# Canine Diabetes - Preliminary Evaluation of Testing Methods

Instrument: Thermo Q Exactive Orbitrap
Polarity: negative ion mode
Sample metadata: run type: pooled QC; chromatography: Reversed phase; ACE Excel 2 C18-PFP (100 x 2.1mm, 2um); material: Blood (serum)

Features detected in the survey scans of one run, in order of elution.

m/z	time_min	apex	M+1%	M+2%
360.7045	0.72	5.3e5	-	-
176.0329	0.72	4.8e5	-	-
418.6634	0.72	4.5e5	-	-
156.8778	0.72	4.4e5	-	-
371.8157	0.72	3.4e5	-	-
189.0043	0.72	3.3e5	-	-
230.8107	0.72	3.2e5	-	-
269.9795	0.72	3.1e5	-	-
494.8108	0.72	3.0e5	-	-
431.7718	0.72	2.7e5	-	-
417.7946	0.72	2.6e5	-	-
473.7560	0.72	2.3e5	-	-
271.9769	0.72	2.1e5	-	-
124.9243	0.72	1.5e5	-	-
475.7536	0.72	1.4e5	-	-
158.8468	0.72	1.4e5	-	-
357.8389	0.72	6.7e5	-	-
355.8415	0.72	5.6e5	-	-
436.8524	0.72	4.8e5	-	-
373.8126	0.72	4.7e5	-	-
315.8543	0.72	4.6e5	-	-
148.9438	0.72	4.3e5	-	-
359.8356	0.72	3.9e5	-	-
322.9320	0.72	3.5e5	-	-
415.7975	0.72	3.4e5	-	-
264.9730	0.72	3.3e5	-	-
79.9565	0.72	3.3e5	-	-
434.8546	0.72	3.0e5	-	-
452.8263	0.72	3.0e5	-	-
301.8766	0.72	3.0e5	-	-
438.8494	0.72	2.9e5	-	-
510.7848	0.72	2.9e5	-	-
328.9652	0.72	2.9e5	-	-
313.8571	0.72	2.9e5	-	-
375.8097	0.72	2.9e5	-	-
204.9056	0.72	2.7e5	-	-
450.8294	0.72	2.7e5	-	-
184.8315	0.72	2.7e5	-	-
454.8235	0.72	2.6e5	-	-
338.9059	0.72	2.3e5	-	-
512.7823	0.72	2.3e5	-	-
178.0068	0.72	2.3e5	-	-
206.9023	0.72	2.3e5	-	-
140.8726	0.72	1.8e5	-	-
489.7306	0.72	1.7e5	-	-
307.9124	0.72	1.6e5	-	-
125.0067	0.72	1.6e5	-	-
186.8288	0.72	1.4e5	-	-
304.0704	0.72	7.0e5	-	-
271.0056	0.72	6.5e5	-	-
176.0098	0.72	6.4e5	-	-
276.9532	0.72	6.3e5	-	-
218.9937	0.72	5.3e5	-	-
336.9087	0.72	4.9e5	-	-
334.9116	0.72	4.4e5	-	-
278.9502	0.72	4.2e5	-	-
288.9649	0.72	3.8e5	-	-
332.9470	0.72	3.8e5	-	-
348.9213	0.72	3.7e5	-	-
378.8930	0.72	3.7e5	-	-
292.0587	0.72	3.5e5	-	-
249.9535	0.72	3.5e5	-	-
346.9236	0.72	3.4e5	-	-
173.1045	0.72	3.2e5	-	-
376.8967	0.72	3.2e5	-	-
255.8984	0.72	3.1e5	-	-
330.9495	0.72	3.0e5	-	-
257.8960	0.72	2.7e5	-	-
350.0168	0.72	2.5e5	-	-
182.8344	0.72	2.3e5	-	-
273.0044	0.72	2.2e5	-	-
220.9917	0.72	2.0e5	-	-
243.9183	0.72	1.9e5	-	-
394.8672	0.72	1.8e5	-	-
214.0496	0.72	1.6e5	-	-
274.9889	0.72	1.6e5	-	-
350.9193	0.72	1.4e5	-	-
444.8828	0.72	1.4e5	-	-
338.9636	0.72	1.3e5	-	-
281.0042	0.73	4.5e5	-	-
214.7003	0.73	4.0e5	-	-
215.3603	0.73	3.6e5	-	-
146.0590	0.73	3.3e5	-	-
209.0814	0.73	3.3e5	-	-
199.9364	0.73	3.2e5	-	-
290.9629	0.73	3.0e5	-	-
189.9888	0.73	2.1e5	-	-
216.6941	0.73	1.6e5	-	-
283.0011	0.73	1.5e5	-	-
235.9852	0.73	1.4e5	-	-
156.9251	0.73	1.3e5	-	-
157.0141	0.73	1.8e5	-	-
249.0219	0.73	1.4e5	-	-
199.0195	0.73	4.0e5	-	-
173.0095	0.73	2.9e5	-	-
215.3684	0.73	2.5e5	-	-
166.0278	0.73	1.7e5	-	-
275.0535	0.73	1.3e5	-	-
296.0379	0.73	3.5e5	-	-
71.0129	0.73	3.1e5	-	-
